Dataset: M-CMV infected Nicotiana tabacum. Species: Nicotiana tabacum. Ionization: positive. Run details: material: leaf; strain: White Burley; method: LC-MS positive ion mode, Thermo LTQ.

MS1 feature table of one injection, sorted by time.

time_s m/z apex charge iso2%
273 403.3 1.1e5 1 11
273 374.1 9.6e4 1 -
274 470.3 2.4e6 1 5
274 475.3 7.9e5 1 7
274 453.4 7.9e4 1 -
275 394.3 6.8e5 1 6
275 399.3 2.6e5 1 5
276 97.8 1.3e5 - -
276 95.9 7.6e5 - -
277 226.1 1.0e7 - -
277 227.0 3.1e6 1 2
277 225.3 1.5e6 - -
277 209.2 1.4e6 - -
277 433.7 8.3e5 - -
277 231.1 5.7e5 - -
277 434.7 4.6e5 1 4
277 210.2 3.7e5 1 -
277 208.2 3.6e5 - -
277 232.1 1.6e5 1 -
277 439.0 1.5e5 - -
277 432.5 1.2e5 - -
277 440.0 8.5e4 1 17
278 96.1 1.1e6 - -
278 490.2 7.5e5 1 6
278 495.3 1.3e5 1 9
278 389.2 9.8e4 - -
278 390.2 9.2e4 - -
279 93.0 1.2e5 - -
280 502.1 1.3e5 1 -
280 256.0 9.4e4 - -
280 507.5 8.7e4 1 -
280 331.1 5.6e5 - -
280 332.1 3.4e5 1 7
280 314.3 2.4e5 - -
280 330.3 1.9e5 - -
280 336.3 1.7e5 - -
280 315.2 1.3e5 1 -
280 269.3 9.4e4 1 -
280 337.3 9.1e4 1 -
281 268.3 1.4e5 - -
